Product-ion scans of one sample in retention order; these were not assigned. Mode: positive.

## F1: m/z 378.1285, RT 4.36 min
334.122 / 100%; 350.088 / 63%; 359.095 / 18%; 335.020 / 15%; 331.103 / 14%; 333.020 / 13%; 322.156 / 12%; 234.977 / 10%;
359.979 / 9%; 251.090 / 9%; 216.000 / 9%; 172.081 / 8%; 321.966 / 8%; 348.995 / 8%; 247.969 / 8%; 303.002 / 7%;
277.958 / 7%; 360.193 / 6%; 317.061 / 6%; 351.047 / 6%; 218.025 / 6%; 360.960 / 6%; 252.093 / 5%; 171.077 / 5%;
340.943 / 5%; 292.085 / 4%; 322.991 / 4%; 160.142 / 4%

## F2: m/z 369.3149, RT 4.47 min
315.014 / 100%; 333.024 / 69%; 191.004 / 49%; 351.013 / 48%; 159.035 / 31%; 316.021 / 25%; 305.050 / 21%; 177.050 / 19%;
334.017 / 15%; 215.009 / 14%; 323.053 / 10%; 187.036 / 8%; 352.035 / 8%; 175.063 / 6%; 192.001 / 6%; 203.012 / 6%;
306.037 / 6%; 291.006 / 6%; 161.107 / 5%; 149.064 / 5%; 160.076 / 4%

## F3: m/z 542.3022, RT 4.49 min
524.048 / 100%; 525.045 / 48%; 523.055 / 26%; 526.004 / 23%; 505.014 / 6%; 514.053 / 5%; 496.107 / 4%

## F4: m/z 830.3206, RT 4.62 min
439.028 / 100%; 440.022 / 90%; 395.971 / 72%; 635.922 / 63%; 443.077 / 48%; 423.994 / 45%; 440.979 / 43%; 812.008 / 39%;
441.966 / 38%; 424.938 / 35%; 636.952 / 33%; 768.000 / 33%; 377.890 / 32%; 368.017 / 29%; 324.011 / 29%; 406.043 / 26%;
812.939 / 25%; 380.928 / 24%; 413.968 / 23%; 352.000 / 21%; 338.978 / 21%; 393.997 / 20%; 633.928 / 20%; 608.008 / 19%;
415.050 / 19%; 811.023 / 19%; 446.805 / 17%; 371.033 / 17%; 422.975 / 17%; 379.913 / 15%; 328.016 / 15%; 374.881 / 15%;
766.933 / 15%; 809.960 / 15%; 407.963 / 14%; 501.653 / 14%

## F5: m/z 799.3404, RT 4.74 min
411.032 / 100%; 779.975 / 56%; 781.969 / 38%; 778.929 / 38%; 780.931 / 36%; 399.071 / 24%; 423.060 / 24%; 751.029 / 21%;
717.932 / 20%; 768.933 / 20%; 758.937 / 18%; 718.921 / 17%; 770.959 / 17%; 694.147 / 17%; 412.012 / 15%; 765.942 / 15%;
738.057 / 14%; 706.985 / 14%; 763.888 / 13%; 612.889 / 13%; 664.016 / 12%; 692.111 / 12%; 780.328 / 12%; 433.982 / 11%;
734.730 / 11%; 779.187 / 11%; 790.831 / 11%; 615.812 / 11%; 753.882 / 11%; 583.952 / 11%; 587.950 / 10%; 762.150 / 10%;
568.067 / 10%; 737.864 / 10%; 658.086 / 10%; 555.110 / 10%

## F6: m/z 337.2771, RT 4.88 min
319.102 / 100%; 222.074 / 72%; 207.069 / 25%; 320.102 / 19%; 277.045 / 15%; 223.054 / 9%; 132.085 / 8%; 192.043 / 7%;
291.069 / 7%; 305.044 / 6%; 208.059 / 6%; 133.067 / 6%; 203.021 / 6%; 189.995 / 6%; 221.070 / 5%; 278.000 / 5%;
217.079 / 5%

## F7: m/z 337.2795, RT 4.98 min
319.081 / 100%; 222.028 / 65%; 207.048 / 23%; 320.083 / 18%; 277.012 / 13%; 223.059 / 8%; 191.996 / 7%; 133.078 / 7%;
291.091 / 7%; 132.084 / 6%; 305.034 / 6%; 217.042 / 6%; 190.071 / 4%; 203.049 / 4%

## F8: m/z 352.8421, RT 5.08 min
333.017 / 100%; 175.033 / 44%; 177.036 / 32%; 334.048 / 30%; 317.015 / 23%; 315.026 / 20%; 305.034 / 19%; 190.975 / 14%;
176.029 / 8%; 316.024 / 7%; 187.036 / 7%; 335.050 / 7%; 318.020 / 6%; 147.023 / 5%; 287.056 / 4%; 159.050 / 4%;
178.106 / 4%; 161.082 / 4%

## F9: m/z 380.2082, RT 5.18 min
319.097 / 100%; 259.045 / 26%; 287.024 / 20%; 320.094 / 18%; 361.987 / 18%; 362.999 / 11%; 231.112 / 9%; 174.058 / 9%;
344.028 / 8%; 348.067 / 8%; 260.073 / 6%; 288.086 / 6%; 207.146 / 6%; 334.027 / 5%

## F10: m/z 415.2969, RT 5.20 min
175.049 / 100%; 379.021 / 96%; 396.981 / 65%; 351.011 / 25%; 333.017 / 24%; 379.990 / 23%; 223.029 / 16%; 397.994 / 13%;
360.993 / 13%; 147.104 / 12%; 177.029 / 12%; 205.042 / 11%; 176.033 / 10%; 396.026 / 10%; 387.031 / 9%; 352.026 / 7%;
336.965 / 6%; 334.011 / 6%; 191.025 / 6%; 323.023 / 5%; 192.012 / 5%; 399.029 / 5%; 399.257 / 4%; 334.999 / 4%

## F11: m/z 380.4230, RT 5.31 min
362.979 / 100%; 179.044 / 62%; 335.008 / 37%; 319.052 / 28%; 362.027 / 19%; 361.135 / 18%; 259.067 / 17%; 364.129 / 15%;
352.982 / 14%; 256.070 / 13%; 287.074 / 11%; 135.091 / 11%; 320.962 / 9%; 176.011 / 9%; 351.052 / 8%; 159.014 / 7%;
231.039 / 7%; 344.957 / 6%; 174.027 / 6%; 184.144 / 5%; 333.916 / 5%; 348.968 / 5%; 177.035 / 5%; 348.050 / 5%;
189.032 / 4%; 276.999 / 4%; 130.998 / 4%; 343.058 / 4%

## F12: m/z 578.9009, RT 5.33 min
559.005 / 100%; 559.978 / 46%; 561.003 / 45%; 561.995 / 18%; 542.985 / 13%; 505.012 / 11%; 522.981 / 10%; 515.068 / 8%;
486.937 / 8%; 542.060 / 6%; 544.006 / 5%; 541.061 / 5%; 506.018 / 4%; 524.029 / 4%; 533.121 / 4%; 545.013 / 4%

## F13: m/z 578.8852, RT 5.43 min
560.977 / 100%; 559.002 / 46%; 561.971 / 30%; 560.020 / 29%; 543.039 / 9%; 562.989 / 8%; 504.982 / 8%; 515.010 / 7%;
522.988 / 6%; 516.040 / 6%; 517.038 / 5%; 500.994 / 4%

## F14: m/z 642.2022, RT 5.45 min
623.077 / 100%; 624.055 / 63%; 625.103 / 43%; 606.021 / 35%; 387.971 / 24%; 570.975 / 21%; 626.059 / 21%; 606.962 / 18%;
594.945 / 13%; 539.045 / 12%; 532.086 / 11%; 608.022 / 10%; 474.096 / 8%; 526.005 / 8%; 589.021 / 7%; 598.012 / 7%;
588.000 / 7%; 605.049 / 6%; 600.847 / 6%; 386.123 / 6%; 569.975 / 6%; 572.113 / 6%; 596.980 / 6%; 463.071 / 5%;
577.990 / 5%; 491.139 / 5%; 464.742 / 5%; 535.941 / 5%; 505.031 / 5%; 622.363 / 5%; 488.108 / 5%; 595.869 / 5%;
543.080 / 5%; 623.327 / 5%; 600.044 / 5%; 325.136 / 5%

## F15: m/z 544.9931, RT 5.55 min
527.000 / 100%; 527.980 / 34%; 525.071 / 26%; 526.109 / 18%; 529.026 / 16%; 509.005 / 9%; 321.102 / 6%; 482.990 / 5%;
507.125 / 4%; 509.961 / 4%; 347.066 / 4%

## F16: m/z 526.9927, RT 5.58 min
509.039 / 100%; 449.058 / 49%; 510.007 / 25%; 491.027 / 20%; 450.047 / 12%; 365.039 / 9%; 492.028 / 6%; 473.059 / 5%

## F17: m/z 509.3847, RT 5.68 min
283.076 / 100%; 491.033 / 73%; 473.051 / 53%; 455.065 / 27%; 284.072 / 20%; 474.004 / 19%; 491.984 / 17%; 399.001 / 15%;
456.079 / 13%; 445.113 / 11%; 417.078 / 8%; 437.028 / 7%; 237.092 / 7%; 389.063 / 7%; 285.109 / 6%; 493.033 / 6%;
472.023 / 6%; 446.083 / 6%; 490.068 / 5%; 199.019 / 5%

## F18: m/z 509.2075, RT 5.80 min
491.035 / 100%; 460.966 / 87%; 283.076 / 83%; 490.068 / 82%; 473.048 / 73%; 493.057 / 51%; 492.064 / 46%; 463.043 / 30%;
455.013 / 30%; 478.151 / 27%; 474.068 / 25%; 365.011 / 22%; 445.027 / 22%; 462.004 / 21%; 190.980 / 20%; 416.953 / 17%;
346.999 / 16%; 284.057 / 14%; 427.006 / 13%; 348.022 / 12%; 472.116 / 12%; 237.129 / 12%; 383.031 / 12%; 255.064 / 12%;
456.142 / 12%; 446.138 / 12%; 443.088 / 12%; 384.107 / 12%; 460.032 / 11%; 475.149 / 10%; 284.996 / 10%; 301.030 / 10%;
227.098 / 10%; 253.076 / 10%; 489.281 / 10%; 197.104 / 9%

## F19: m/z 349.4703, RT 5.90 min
331.016 / 100%; 175.040 / 28%; 187.051 / 27%; 321.045 / 22%; 332.014 / 17%; 303.023 / 15%; 333.018 / 15%; 159.018 / 7%;
203.013 / 6%; 190.991 / 4%

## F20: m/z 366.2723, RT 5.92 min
348.013 / 100%; 349.006 / 36%; 347.072 / 11%; 330.998 / 10%; 329.996 / 8%; 320.051 / 7%; 319.021 / 7%; 174.040 / 5%;
175.036 / 4%

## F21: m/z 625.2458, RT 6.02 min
488.129 / 100%; 489.128 / 30%; 462.192 / 13%; 460.160 / 9%; 364.111 / 7%

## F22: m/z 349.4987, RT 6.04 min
331.025 / 100%; 321.024 / 23%; 332.011 / 19%; 187.001 / 18%; 175.015 / 17%; 302.920 / 10%; 330.036 / 9%; 160.042 / 8%;
304.010 / 7%; 287.076 / 6%; 305.154 / 6%; 203.003 / 6%; 163.170 / 5%; 330.317 / 5%; 165.122 / 4%; 188.012 / 4%

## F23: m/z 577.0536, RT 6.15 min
559.014 / 100%; 558.042 / 67%; 560.015 / 49%; 531.044 / 26%; 561.033 / 23%; 541.039 / 19%; 265.020 / 18%; 557.056 / 17%;
351.021 / 15%; 532.936 / 13%; 513.037 / 13%; 539.989 / 13%; 475.026 / 12%; 348.052 / 11%; 500.039 / 11%; 529.073 / 10%;
514.047 / 10%; 309.071 / 10%; 469.038 / 10%; 531.994 / 10%; 310.076 / 9%; 542.035 / 9%; 336.997 / 9%; 381.016 / 9%;
378.988 / 8%; 543.022 / 8%; 557.653 / 8%; 442.993 / 8%; 367.025 / 7%; 515.054 / 7%; 365.945 / 7%; 487.018 / 7%;
175.096 / 7%; 545.018 / 6%; 575.115 / 6%; 479.024 / 6%

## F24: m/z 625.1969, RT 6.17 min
488.133 / 100%; 605.954 / 66%; 607.994 / 59%; 607.034 / 52%; 584.869 / 46%; 489.151 / 35%; 608.982 / 31%; 487.152 / 28%;
460.210 / 19%; 462.136 / 15%; 579.081 / 15%; 592.984 / 13%; 590.125 / 11%; 588.999 / 11%; 486.078 / 11%; 458.107 / 11%;
602.990 / 10%; 582.962 / 10%; 583.897 / 10%; 261.080 / 10%; 587.885 / 10%; 608.367 / 10%; 581.038 / 10%; 566.039 / 9%;
566.982 / 9%; 594.042 / 9%; 588.133 / 9%; 614.460 / 8%; 544.979 / 8%; 502.048 / 8%; 434.109 / 8%; 572.979 / 8%;
548.976 / 7%; 579.903 / 7%; 432.051 / 7%; 585.954 / 7%

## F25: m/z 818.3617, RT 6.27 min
625.885 / 100%; 626.893 / 40%; 788.923 / 23%; 406.957 / 18%; 589.902 / 17%; 781.940 / 17%; 815.975 / 17%; 643.947 / 16%;
627.912 / 15%; 435.948 / 15%; 417.972 / 12%; 770.986 / 12%; 789.919 / 10%; 433.931 / 8%; 782.893 / 7%; 771.973 / 6%;
799.988 / 6%; 590.879 / 6%; 610.863 / 6%; 407.925 / 6%; 644.969 / 5%; 434.948 / 5%; 591.879 / 5%; 596.866 / 4%;
624.919 / 4%

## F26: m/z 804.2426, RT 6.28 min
785.977 / 100%; 786.979 / 50%; 774.933 / 30%; 625.946 / 28%; 756.957 / 27%; 757.916 / 22%; 611.944 / 16%; 775.940 / 14%;
784.035 / 12%; 626.877 / 11%; 785.016 / 10%; 758.954 / 9%; 787.991 / 8%; 597.876 / 8%; 403.928 / 8%; 802.015 / 8%;
404.930 / 7%; 612.912 / 7%; 739.957 / 7%; 433.978 / 6%; 419.912 / 6%; 595.945 / 6%; 598.880 / 5%; 594.922 / 5%;
466.231 / 5%; 589.822 / 5%; 417.944 / 5%; 559.930 / 4%; 593.781 / 4%; 767.988 / 4%; 403.009 / 4%; 576.017 / 4%

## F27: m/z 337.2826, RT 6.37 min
319.096 / 100%; 222.056 / 95%; 207.050 / 33%; 320.087 / 22%; 277.056 / 21%; 223.016 / 11%; 291.092 / 10%; 217.021 / 9%;
221.118 / 6%; 190.040 / 6%; 305.094 / 6%; 132.097 / 5%; 203.015 / 5%; 208.080 / 5%

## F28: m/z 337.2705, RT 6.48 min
319.066 / 100%; 222.070 / 79%; 207.064 / 34%; 320.118 / 21%; 277.040 / 20%; 291.036 / 13%; 192.047 / 11%; 223.028 / 10%;
203.049 / 9%; 217.025 / 8%; 305.056 / 7%; 221.061 / 5%; 160.046 / 5%; 190.039 / 5%

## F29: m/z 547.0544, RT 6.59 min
529.023 / 100%; 473.040 / 69%; 491.049 / 67%; 529.978 / 26%; 528.020 / 26%; 501.085 / 25%; 492.047 / 24%; 474.055 / 19%;
502.069 / 10%; 511.020 / 10%; 530.981 / 10%; 527.055 / 9%; 483.092 / 5%; 363.982 / 5%; 283.036 / 5%; 503.084 / 5%;
486.960 / 4%

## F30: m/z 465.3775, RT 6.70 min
303.051 / 100%; 304.044 / 16%; 447.116 / 12%; 317.037 / 9%; 448.163 / 6%; 446.061 / 6%

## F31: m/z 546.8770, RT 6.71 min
527.000 / 100%; 528.030 / 31%; 363.039 / 31%; 529.026 / 27%; 509.041 / 16%; 471.036 / 16%; 485.052 / 14%; 364.010 / 8%;
321.093 / 8%; 530.013 / 8%; 511.099 / 7%; 498.990 / 6%; 501.056 / 6%; 512.089 / 5%; 481.079 / 5%; 509.981 / 4%;
336.992 / 4%; 487.083 / 4%; 471.977 / 4%

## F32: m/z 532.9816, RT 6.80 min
497.044 / 100%; 515.026 / 86%; 443.045 / 71%; 325.037 / 64%; 495.061 / 41%; 498.015 / 29%; 327.097 / 27%; 362.984 / 24%;
516.036 / 24%; 471.006 / 22%; 444.048 / 22%; 512.998 / 19%; 326.059 / 18%; 323.031 / 16%; 281.041 / 16%; 309.047 / 16%;
467.058 / 15%; 514.027 / 12%; 496.033 / 12%; 453.045 / 10%; 499.074 / 9%; 479.038 / 8%; 487.049 / 7%; 387.032 / 7%;
517.030 / 7%; 468.034 / 6%; 293.097 / 6%; 431.062 / 5%; 266.918 / 5%; 505.037 / 5%; 445.082 / 5%; 469.151 / 5%;
364.037 / 4%

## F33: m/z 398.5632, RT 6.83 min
379.182 / 100%; 381.025 / 41%; 319.074 / 37%; 191.053 / 29%; 353.107 / 29%; 346.961 / 25%; 365.002 / 24%; 294.170 / 20%;
369.074 / 19%; 380.056 / 18%; 174.988 / 18%; 267.148 / 18%; 292.995 / 18%; 269.202 / 17%; 338.059 / 17%; 341.158 / 14%;
281.147 / 13%; 283.130 / 13%; 337.049 / 13%; 363.185 / 13%; 348.982 / 13%; 156.166 / 13%; 310.215 / 12%; 175.148 / 12%;
279.055 / 12%; 237.168 / 12%; 344.147 / 10%; 292.138 / 10%; 354.929 / 10%; 381.366 / 10%; 251.147 / 10%; 352.073 / 10%;
242.178 / 9%; 225.161 / 9%; 258.249 / 9%; 250.209 / 9%

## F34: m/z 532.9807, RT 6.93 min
515.013 / 100%; 513.031 / 52%; 497.068 / 37%; 495.082 / 35%; 514.040 / 32%; 487.024 / 30%; 515.999 / 24%; 488.027 / 21%;
443.027 / 20%; 498.083 / 17%; 325.006 / 15%; 496.075 / 14%; 467.043 / 13%; 293.049 / 12%; 323.024 / 12%; 469.039 / 11%;
471.002 / 11%; 362.989 / 11%; 474.986 / 10%; 341.052 / 10%; 453.040 / 9%; 485.981 / 9%; 311.073 / 9%; 473.085 / 9%;
447.032 / 8%; 457.145 / 8%; 488.957 / 8%; 505.030 / 8%; 342.047 / 8%; 309.074 / 8%; 485.014 / 7%; 327.136 / 7%;
281.067 / 7%; 489.960 / 7%; 425.084 / 7%; 517.081 / 6%

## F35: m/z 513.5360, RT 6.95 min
495.025 / 100%; 497.080 / 91%; 467.041 / 85%; 289.072 / 76%; 336.958 / 69%; 387.176 / 57%; 449.060 / 52%; 496.032 / 43%;
261.073 / 38%; 307.093 / 29%; 477.076 / 28%; 455.185 / 28%; 450.073 / 28%; 280.997 / 26%; 266.984 / 25%; 485.029 / 24%;
290.129 / 24%; 468.174 / 23%; 305.007 / 23%; 323.110 / 23%; 293.025 / 22%; 479.047 / 20%; 470.945 / 20%; 308.040 / 18%;
309.052 / 18%; 404.193 / 18%; 469.065 / 17%; 262.114 / 16%; 421.034 / 16%; 337.990 / 15%; 511.840 / 15%; 264.988 / 14%;
454.202 / 13%; 493.978 / 13%; 321.044 / 13%; 459.110 / 13%

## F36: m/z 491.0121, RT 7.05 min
470.999 / 100%; 453.011 / 61%; 281.029 / 49%; 315.013 / 43%; 472.010 / 29%; 473.050 / 27%; 454.041 / 26%; 283.034 / 24%;
215.088 / 15%; 455.100 / 14%; 225.033 / 13%; 389.079 / 12%; 175.038 / 11%; 282.047 / 11%; 417.094 / 10%; 299.025 / 10%;
316.047 / 9%; 442.999 / 9%; 474.041 / 8%; 243.003 / 6%; 284.068 / 5%; 473.269 / 5%; 455.323 / 4%

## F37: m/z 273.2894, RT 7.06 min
203.049 / 100%; 255.069 / 62%; 185.061 / 21%; 199.097 / 15%; 204.061 / 11%; 256.119 / 8%; 186.077 / 4%

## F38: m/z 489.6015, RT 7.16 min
471.019 / 100%; 453.008 / 73%; 281.023 / 46%; 283.004 / 28%; 454.042 / 26%; 472.047 / 26%; 473.059 / 16%; 455.069 / 14%;
282.036 / 8%; 443.047 / 7%; 387.036 / 5%; 347.204 / 5%; 284.017 / 5%; 299.041 / 5%

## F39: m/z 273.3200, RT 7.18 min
203.092 / 100%; 255.095 / 87%; 185.057 / 14%; 199.066 / 12%; 204.035 / 7%; 256.088 / 5%; 167.087 / 5%

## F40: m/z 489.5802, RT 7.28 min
473.050 / 100%; 455.057 / 72%; 445.093 / 32%; 283.083 / 20%; 471.020 / 12%; 399.096 / 9%; 453.035 / 8%; 472.091 / 6%;
281.079 / 5%

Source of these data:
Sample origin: Fungi
MS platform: amaZon X
Preparation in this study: Crude extracts of fungal strains in pure culture analysed by UPLC-ESI-MS/MS on an amaZon X ion trap.
Material: crude extract of pure fungal culture
Setting: root endosphere isolate
Method: UPLC-ESI-MS/MS, amaZon X
Title: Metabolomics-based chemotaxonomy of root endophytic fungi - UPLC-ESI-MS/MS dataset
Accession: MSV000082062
